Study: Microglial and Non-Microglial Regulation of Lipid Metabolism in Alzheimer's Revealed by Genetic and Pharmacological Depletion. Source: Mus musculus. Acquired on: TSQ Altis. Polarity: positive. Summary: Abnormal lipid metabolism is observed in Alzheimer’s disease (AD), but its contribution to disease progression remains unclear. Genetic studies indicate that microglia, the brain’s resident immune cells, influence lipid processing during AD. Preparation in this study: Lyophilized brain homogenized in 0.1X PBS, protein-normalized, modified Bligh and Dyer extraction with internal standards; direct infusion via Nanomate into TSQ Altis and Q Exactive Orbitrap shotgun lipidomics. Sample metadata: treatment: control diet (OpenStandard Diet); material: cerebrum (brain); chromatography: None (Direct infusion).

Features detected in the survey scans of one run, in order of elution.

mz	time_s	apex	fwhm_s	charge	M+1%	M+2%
644.9	80	2.0e5	10	-	-	-
966.3	80	1.9e5	36	-	-	-
609.6	80	1.6e5	51	-	-	-
970.2	81	2.9e5	14	-	-	-
967.2	81	2.5e5	36	-	-	-
950.7	81	2.2e5	14	-	-	-
946.1	81	2.1e5	12	-	-	-
657.6	81	1.9e5	19	-	-	-
662.9	81	1.4e5	3	-	-	-
635.7	81	1.3e5	10	-	-	-
867.0	82	3.3e5	7	-	-	-
647.5	82	3.0e5	28	-	-	-
975.4	82	2.6e5	17	-	-	-
955.5	82	2.6e5	89	-	-	-
904.3	82	2.5e5	11	-	-	-
996.0	82	2.5e5	30	1	94	-
934.3	82	2.5e5	18	-	-	-
993.8	82	2.5e5	6	1	83	-
902.7	82	2.4e5	6	-	-	-
984.8	82	2.3e5	13	-	-	-
925.2	82	2.3e5	22	-	-	-
991.8	82	2.2e5	26	-	-	-
909.7	82	2.2e5	7	-	-	-
671.7	82	1.6e5	11	-	-	-
894.8	83	2.7e5	33	-	-	-
938.3	83	2.6e5	30	-	-	-
889.1	83	2.5e5	16	1	86	-
629.3	83	2.2e5	8	-	-	-
962.8	83	2.2e5	5	-	-	-
643.4	83	1.8e5	12	-	-	-
665.2	83	1.6e5	18	-	-	-
607.9	83	1.4e5	24	-	-	-
628.1	83	1.3e5	13	-	-	-
603.5	83	2.6e5	38	-	-	-
961.4	83	2.5e5	13	-	-	-
966.0	83	2.1e5	15	-	-	-
656.5	83	2.1e5	12	-	-	-
627.6	83	1.9e5	62	-	-	-
949.1	83	1.7e5	8	-	-	-
631.0	83	1.6e5	6	-	-	-
611.5	83	1.5e5	21	-	-	-
712.8	83	1.5e5	9	-	-	-
614.5	83	1.5e5	14	-	-	-
897.1	84	2.9e5	4	-	-	-
859.0	84	2.6e5	7	-	-	-
937.1	84	2.5e5	34	-	-	-
661.2	84	2.1e5	14	-	-	-
616.3	84	1.7e5	19	-	-	-
729.1	85	2.5e5	11	-	-	-
716.9	85	2.5e5	12	-	-	-
989.3	85	2.4e5	11	-	-	-
858.0	85	2.3e5	13	-	-	-
667.1	85	2.2e5	11	-	-	-
618.0	85	2.0e5	15	-	-	-
660.0	85	1.6e5	20	-	-	-
746.4	86	9.5e5	19	-	-	-
872.8	86	2.5e5	8	-	-	-
890.8	86	2.2e5	10	-	-	-
677.9	86	1.6e5	13	-	-	-
614.7	86	1.4e5	21	-	-	-
887.7	87	2.7e5	22	-	-	-
965.0	87	2.4e5	10	-	-	-
880.9	87	2.4e5	20	-	-	-
938.9	87	2.2e5	16	-	-	-
602.0	87	1.5e5	6	-	-	-
888.7	87	2.9e5	6	-	-	-
931.7	87	2.8e5	24	-	-	-
868.8	87	2.6e5	14	-	-	-
918.1	87	2.5e5	22	-	-	-
979.0	87	2.2e5	9	1	98	-
619.8	87	1.8e5	10	-	-	-
662.6	87	1.8e5	13	-	-	-
612.5	87	1.4e5	20	-	-	-
656.1	87	1.3e5	6	-	-	-
895.5	88	3.0e5	30	-	-	-
970.4	88	2.9e5	11	-	-	-
860.9	88	2.8e5	19	-	-	-
876.3	88	2.7e5	8	-	-	-
986.8	88	2.5e5	38	-	-	-
933.3	88	2.5e5	18	-	-	-
715.0	88	1.8e5	9	-	-	-
691.5	89	5.5e5	5	-	-	-
916.4	89	3.5e5	14	-	-	-
959.0	89	3.3e5	7	-	-	-
715.7	89	2.3e5	13	-	-	-
685.9	89	1.4e5	5	-	-	-
614.3	89	1.3e5	10	-	-	-
645.3	90	3.0e5	10	-	-	-
960.5	90	2.9e5	10	-	-	-
911.8	90	2.8e5	13	-	-	-
959.6	90	2.3e5	18	-	-	-
929.0	90	2.2e5	18	-	-	-
974.1	90	2.2e5	22	-	-	-
868.0	90	2.2e5	7	-	-	-
899.4	91	4.6e5	5	-	-	-
669.2	91	3.1e5	8	-	-	-
716.1	91	2.5e5	5	-	-	-
994.1	91	2.2e5	5	-	-	-
921.2	91	2.2e5	14	-	-	-
635.3	91	1.3e5	10	-	-	-
913.4	91	3.3e5	14	-	-	-
926.0	91	3.0e5	8	1	71	-
826.9	91	2.9e5	4	-	-	-
912.3	91	2.8e5	30	-	-	-
873.5	91	2.8e5	53	-	-	-
624.2	91	2.7e5	10	-	-	-
601.6	91	2.6e5	13	-	-	-
935.1	91	2.4e5	3	-	-	-
960.9	91	2.3e5	26	-	-	-
650.0	91	1.3e5	11	-	-	-
943.1	92	2.7e5	18	-	-	-
655.6	92	1.4e5	3	-	-	-
749.7	93	6.7e5	6	-	-	-
914.1	93	3.7e5	10	-	-	-
691.3	93	2.9e5	9	-	-	-
981.3	93	2.3e5	30	-	-	-
991.6	93	2.3e5	20	-	-	-
932.9	93	2.1e5	17	-	-	-
973.6	93	2.1e5	4	-	-	-
778.3	94	9.0e5	6	-	-	-
893.6	94	2.8e5	27	-	-	-
904.6	94	2.8e5	33	-	-	-
718.2	94	2.5e5	12	-	-	-
962.7	94	2.4e5	18	-	-	-
992.5	94	2.3e5	55	-	-	-
846.3	94	2.3e5	6	-	-	-
966.4	94	2.2e5	10	-	-	-
613.3	94	1.9e5	38	-	-	-
644.9	94	1.8e5	7	-	-	-
669.7	94	1.7e5	6	-	-	-
628.5	94	1.4e5	16	-	-	-
733.5	95	6.2e5	9	-	-	-
876.7	95	3.5e5	12	-	-	-
898.2	95	2.5e5	10	-	-	-
648.6	95	2.2e5	23	-	-	-
665.2	95	1.6e5	9	-	-	-
750.5	95	7.5e5	30	-	-	-
822.9	95	4.6e5	7	-	-	-
998.0	95	2.4e5	16	1	91	-
997.2	95	2.3e5	19	-	-	-
867.2	95	2.2e5	9	-	-	-
882.0	95	2.2e5	16	-	-	-
670.5	95	2.0e5	9	-	-	-
875.2	95	2.0e5	17	-	-	-
706.4	95	2.0e5	9	-	-	-
665.7	95	1.5e5	18	-	-	-
606.2	95	1.5e5	23	-	-	-
858.6	96	3.4e5	48	-	-	-
992.9	96	2.8e5	5	1	71	-
864.0	96	2.7e5	9	-	-	-
970.8	96	2.5e5	10	1	89	-
910.7	96	2.4e5	22	-	-	-
968.4	96	2.4e5	10	-	-	-
685.4	96	2.3e5	10	1	58	-
637.1	96	2.2e5	6	-	-	-
878.2	96	2.2e5	18	-	-	-
664.6	96	1.6e5	26	-	-	-
668.1	96	1.5e5	10	-	-	-
624.5	97	5.6e5	9	-	-	-
942.6	97	2.6e5	16	-	-	-
745.0	97	2.6e5	18	-	-	-
667.6	97	2.5e5	18	-	-	-
907.4	97	2.4e5	7	-	-	-
988.5	97	2.3e5	14	-	-	-
886.6	98	3.0e5	56	-	-	-
959.9	98	2.1e5	27	-	-	-
715.5	99	3.8e5	32	-	-	-
827.1	99	2.8e5	6	-	-	-
964.5	99	2.4e5	20	-	-	-
928.1	99	2.4e5	15	-	-	-
957.2	99	2.4e5	26	-	-	-
687.9	99	2.4e5	4	-	-	-
985.3	99	2.0e5	12	-	-	-
658.7	99	1.4e5	9	-	-	-
610.6	99	1.3e5	23	-	-	-
828.9	99	3.7e5	15	-	-	-
895.9	99	2.4e5	14	-	-	-
980.7	99	2.2e5	17	-	-	-
670.3	99	2.1e5	6	-	-	-
944.8	100	3.0e5	5	-	-	-
944.0	100	2.8e5	10	-	-	-
902.2	100	2.4e5	18	-	-	-
942.0	100	2.2e5	15	-	-	-
729.2	100	2.0e5	4	-	-	-
720.0	100	2.0e5	5	-	-	-
609.3	100	1.9e5	22	-	-	-
608.6	100	1.7e5	16	-	-	-
988.9	101	2.8e5	40	-	-	-
845.8	101	2.8e5	15	-	-	-
970.1	101	2.5e5	24	-	-	-
990.2	101	2.4e5	14	-	-	-
919.0	101	1.9e5	5	-	-	-
897.5	102	3.3e5	9	-	-	-
826.1	102	2.7e5	4	-	-	-
906.8	102	2.6e5	10	-	-	-
891.1	102	2.6e5	20	1	71	-
964.9	102	2.2e5	6	-	-	-
713.1	102	2.0e5	5	-	-	-
961.2	103	1.9e5	7	-	-	-
727.1	103	1.9e5	8	-	-	-
